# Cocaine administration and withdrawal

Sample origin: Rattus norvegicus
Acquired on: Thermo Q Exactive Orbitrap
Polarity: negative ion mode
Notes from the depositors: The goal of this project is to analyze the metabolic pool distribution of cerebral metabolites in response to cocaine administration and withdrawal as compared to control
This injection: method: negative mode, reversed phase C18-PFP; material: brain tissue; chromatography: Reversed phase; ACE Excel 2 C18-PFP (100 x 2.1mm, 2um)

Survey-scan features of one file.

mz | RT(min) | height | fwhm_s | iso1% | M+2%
471.4 | 4.31 | 9.8e3 | 2 | - | -
571.4 | 4.31 | 6.2e3 | 2 | - | -
487.3 | 4.33 | 1.0e4 | 3 | - | -
404.3 | 4.33 | 6.3e3 | 2 | - | -
314.1 | 4.34 | 1.2e4 | 2 | 31 | 14
414.3 | 4.35 | 1.4e4 | 3 | - | -
397.3 | 4.35 | 9.5e3 | 2 | - | -
467.3 | 4.35 | 7.3e3 | 3 | - | -
423.2 | 4.35 | 1.9e4 | 3 | 22 | -
227.2 | 4.35 | 1.1e4 | 5 | - | -
211.1 | 4.35 | 6.1e3 | 3 | - | -
477.3 | 4.35 | 5.8e3 | 3 | 41 | -
744.9 | 4.36 | 1.7e4 | 2 | - | -
329.3 | 4.36 | 7.4e3 | 3 | - | -
334.6 | 4.36 | 6.3e3 | 10 | - | -
252.1 | 4.37 | 9.0e3 | 4 | - | -
342.1 | 4.37 | 7.0e3 | 2 | - | -
410.3 | 4.38 | 1.5e4 | 4 | - | -
351.2 | 4.38 | 1.1e4 | 3 | 29 | -
242.2 | 4.38 | 1.1e4 | 2 | - | -
226.1 | 4.38 | 1.0e4 | 2 | - | -
229.0 | 4.39 | 1.4e4 | 4 | 23 | -
357.4 | 4.39 | 5.6e3 | 3 | - | -
307.3 | 4.40 | 3.0e4 | 2 | 20 | -
391.0 | 4.40 | 1.6e4 | 2 | 29 | -
413.2 | 4.40 | 1.2e4 | 2 | - | -
206.2 | 4.40 | 9.0e3 | 2 | - | -
306.6 | 4.40 | 7.6e3 | 2 | - | -
615.2 | 4.40 | 6.9e3 | 3 | - | -
331.2 | 4.41 | 1.6e4 | 2 | 32 | -
297.2 | 4.42 | 1.1e4 | 2 | 34 | -
346.1 | 4.42 | 7.8e3 | 2 | - | -
330.2 | 4.42 | 6.8e3 | 2 | - | -
971.5 | 4.42 | 5.7e3 | 3 | - | -
955.4 | 4.43 | 1.3e4 | 2 | - | -
350.3 | 4.43 | 6.8e3 | 3 | - | -
970.9 | 4.44 | 2.0e4 | 3 | - | -
875.4 | 4.44 | 6.0e3 | 4 | - | -
973.5 | 4.45 | 1.2e4 | 2 | - | -
808.8 | 4.45 | 1.1e4 | 2 | - | -
235.2 | 4.46 | 2.5e4 | 2 | - | -
493.3 | 4.46 | 2.4e4 | 2 | 26 | -
304.1 | 4.46 | 2.2e4 | 2 | 16 | -
466.4 | 4.46 | 1.1e4 | 2 | - | -
515.3 | 4.46 | 9.0e3 | 2 | - | -
187.1 | 4.46 | 8.7e3 | 2 | - | -
154.0 | 4.46 | 7.8e3 | 2 | - | -
559.0 | 4.46 | 5.9e3 | 1 | - | -
239.1 | 4.46 | 7.7e3 | 3 | - | -
338.3 | 4.48 | 6.8e3 | 2 | - | -
356.7 | 4.48 | 6.5e3 | 9 | - | -
354.2 | 4.49 | 7.4e3 | 3 | - | -
447.3 | 4.50 | 1.0e4 | 2 | 27 | -
955.9 | 4.50 | 7.6e3 | 3 | - | -
449.3 | 4.51 | 7.7e3 | 3 | 35 | -
515.3 | 4.52 | 2.9e4 | 2 | 29 | -
235.1 | 4.52 | 2.3e4 | 2 | - | -
528.3 | 4.52 | 1.8e4 | 3 | 38 | -
598.9 | 4.52 | 1.3e4 | 2 | 30 | -
263.8 | 4.52 | 9.7e3 | 2 | - | -
550.3 | 4.52 | 7.7e3 | 2 | 46 | -
621.2 | 4.52 | 7.1e3 | 2 | 47 | -
424.3 | 4.53 | 2.0e4 | 2 | - | -
528.5 | 4.53 | 1.1e4 | 4 | - | -
392.3 | 4.53 | 1.8e4 | 2 | 25 | -
166.2 | 4.53 | 1.5e4 | 2 | - | -
355.3 | 4.53 | 1.4e4 | 2 | - | -
439.1 | 4.53 | 9.0e3 | 3 | - | -
444.3 | 4.54 | 2.7e4 | 2 | 27 | 26
367.2 | 4.54 | 1.0e4 | 3 | 36 | -
268.0 | 4.54 | 1.0e4 | 2 | - | -
466.3 | 4.54 | 9.6e3 | 2 | - | -
357.1 | 4.55 | 7.3e3 | 7 | - | -
341.2 | 4.56 | 1.5e4 | 2 | - | -
436.3 | 4.56 | 9.6e3 | 2 | 45 | -
607.4 | 4.56 | 6.2e3 | 3 | 54 | -
951.9 | 4.57 | 1.8e4 | 2 | 19 | -
761.5 | 4.57 | 1.0e4 | 4 | - | -
246.1 | 4.57 | 1.5e4 | 3 | - | -
174.3 | 4.57 | 7.2e3 | 2 | - | -
211.1 | 4.58 | 1.9e4 | 2 | - | -
283.2 | 4.58 | 1.2e4 | 4 | 32 | -
215.2 | 4.58 | 8.7e3 | 2 | - | -
505.3 | 4.58 | 8.5e3 | 2 | - | -
403.2 | 4.59 | 1.1e4 | 2 | 28 | -
212.1 | 4.59 | 6.2e3 | 3 | - | -
356.7 | 4.60 | 1.1e4 | 4 | - | -
272.9 | 4.60 | 9.0e3 | 6 | - | -
307.2 | 4.60 | 8.3e3 | 2 | - | -
425.2 | 4.60 | 5.7e3 | 6 | - | -
476.3 | 4.61 | 7.4e3 | 2 | - | -
440.7 | 4.61 | 5.9e3 | 2 | 44 | -
264.1 | 4.61 | 7.3e3 | 2 | - | -
262.2 | 4.62 | 9.6e3 | 3 | - | -
419.2 | 4.62 | 5.9e3 | 4 | - | -
187.1 | 4.63 | 7.3e3 | 2 | - | -
278.2 | 4.63 | 7.2e3 | 3 | - | -
621.5 | 4.64 | 3.3e4 | 2 | 29 | 14
643.6 | 4.64 | 6.7e3 | 3 | - | -
226.2 | 4.64 | 5.9e3 | 1 | - | -
609.3 | 4.65 | 2.3e4 | 2 | 43 | 17
398.8 | 4.65 | 1.6e4 | 2 | 40 | -
631.2 | 4.65 | 1.5e4 | 3 | 26 | 24
586.3 | 4.65 | 1.5e4 | 2 | - | -
421.2 | 4.65 | 9.1e3 | 3 | - | -
463.5 | 4.65 | 8.3e3 | 3 | 30 | -
504.6 | 4.65 | 8.0e3 | 3 | - | -
653.1 | 4.65 | 6.8e3 | 2 | 53 | -
896.8 | 4.65 | 6.2e3 | 2 | - | -
587.0 | 4.66 | 2.9e4 | 1 | 52 | -
299.3 | 4.66 | 1.9e4 | 2 | 28 | -
671.3 | 4.66 | 9.8e3 | 3 | - | -
627.0 | 4.66 | 7.5e3 | 3 | 65 | -
338.2 | 4.66 | 6.5e3 | 2 | - | -
482.4 | 4.66 | 5.6e3 | 2 | - | -
416.9 | 4.67 | 2.9e4 | 2 | 24 | -
439.2 | 4.67 | 1.8e4 | 2 | - | -
689.4 | 4.67 | 1.3e4 | 3 | - | -
644.8 | 4.67 | 8.6e3 | 3 | - | -
523.1 | 4.67 | 7.2e3 | 3 | - | -
668.3 | 4.67 | 6.5e3 | 2 | 61 | -
795.4 | 4.67 | 6.5e3 | 2 | - | -
405.3 | 4.67 | 5.6e3 | 2 | - | -
375.2 | 4.68 | 6.2e3 | 4 | - | -
424.4 | 4.69 | 8.6e3 | 2 | - | -
356.7 | 4.70 | 1.1e4 | 2 | - | -
250.8 | 4.71 | 1.5e4 | 13 | - | -
269.1 | 4.71 | 6.9e3 | 3 | - | -
382.2 | 4.71 | 5.6e3 | 2 | - | -
364.2 | 4.72 | 1.9e4 | 2 | 25 | -
448.1 | 4.72 | 7.4e3 | 3 | - | -
450.3 | 4.72 | 6.0e3 | 3 | - | -
357.0 | 4.73 | 1.6e4 | 3 | - | -
315.2 | 4.73 | 1.3e4 | 3 | 27 | -
860.1 | 4.73 | 5.7e3 | 4 | - | -
487.5 | 4.74 | 7.9e3 | 2 | - | -
395.2 | 4.74 | 6.1e3 | 5 | - | -
301.1 | 4.75 | 1.2e4 | 2 | 31 | -
440.4 | 4.76 | 9.3e3 | 6 | - | -
401.0 | 4.77 | 8.7e3 | 14 | - | -
882.8 | 4.77 | 6.0e3 | 3 | - | -
356.2 | 4.78 | 1.9e4 | 2 | - | -
425.2 | 4.78 | 1.9e4 | 2 | 35 | -
320.2 | 4.78 | 1.7e4 | 2 | 22 | -
193.1 | 4.78 | 8.4e3 | 2 | - | -
281.2 | 4.78 | 7.3e3 | 3 | - | -
303.2 | 4.78 | 6.9e3 | 3 | 28 | -
359.3 | 4.80 | 2.1e4 | 2 | 28 | -
363.0 | 4.80 | 7.7e3 | 3 | - | -
227.2 | 4.81 | 1.7e4 | 2 | 24 | -
348.1 | 4.81 | 1.2e4 | 2 | - | -
463.8 | 4.81 | 8.2e3 | 3 | - | -
502.3 | 4.81 | 7.8e3 | 2 | - | -
350.1 | 4.81 | 7.5e3 | 2 | - | -
374.3 | 4.81 | 3.4e4 | 2 | 37 | -
325.3 | 4.81 | 9.1e3 | 2 | - | -
505.8 | 4.82 | 2.3e4 | 1 | 29 | -
527.5 | 4.82 | 1.4e4 | 2 | - | -
406.3 | 4.83 | 2.5e4 | 2 | 36 | -
317.1 | 4.83 | 2.0e4 | 2 | 22 | -
428.3 | 4.83 | 9.7e3 | 2 | 44 | 28
861.6 | 4.83 | 8.4e3 | 2 | - | -
209.1 | 4.83 | 7.6e3 | 3 | - | -
405.3 | 4.84 | 1.2e4 | 2 | - | -
973.9 | 4.84 | 6.0e3 | 3 | - | -
345.5 | 4.85 | 2.7e4 | 2 | 31 | -
343.5 | 4.85 | 2.1e4 | 2 | - | -
342.5 | 4.85 | 1.5e4 | 2 | - | -
341.4 | 4.85 | 9.0e3 | 2 | - | -
172.1 | 4.85 | 6.3e3 | 2 | - | -
338.3 | 4.85 | 5.6e3 | 7 | - | -
999.8 | 4.85 | 2.4e4 | 2 | - | -
857.2 | 4.85 | 2.0e4 | 3 | - | -
338.4 | 4.85 | 7.0e3 | 4 | - | -
452.3 | 4.85 | 6.1e3 | 3 | - | -
327.3 | 4.85 | 5.7e3 | 4 | - | -
156.2 | 4.86 | 3.0e4 | 2 | - | -
335.3 | 4.86 | 2.7e4 | 2 | - | -
453.3 | 4.86 | 1.0e4 | 2 | 47 | -
441.2 | 4.86 | 9.3e3 | 2 | - | -
213.1 | 4.87 | 3.1e4 | 2 | 17 | -
693.4 | 4.87 | 1.8e4 | 2 | - | -
337.3 | 4.87 | 1.6e4 | 2 | - | -
243.1 | 4.88 | 1.2e4 | 4 | - | -
431.3 | 4.88 | 8.8e3 | 2 | - | -
239.2 | 4.88 | 8.3e3 | 2 | - | -
762.4 | 4.88 | 8.1e3 | 3 | - | -
419.2 | 4.88 | 6.1e3 | 4 | - | -
455.3 | 4.88 | 3.4e4 | 2 | 32 | -
383.3 | 4.88 | 9.2e3 | 3 | - | -
477.3 | 4.88 | 8.6e3 | 3 | 49 | -
394.3 | 4.89 | 1.8e4 | 2 | - | -
357.1 | 4.89 | 1.7e4 | 2 | - | -
395.3 | 4.89 | 1.3e4 | 3 | - | -
481.1 | 4.89 | 9.7e3 | 2 | 39 | -
505.4 | 4.89 | 7.2e3 | 7 | - | -
491.4 | 4.89 | 6.7e3 | 4 | - | -
229.0 | 4.90 | 2.3e4 | 2 | - | -
502.8 | 4.90 | 5.6e3 | 3 | - | -
380.3 | 4.90 | 2.8e4 | 2 | - | -
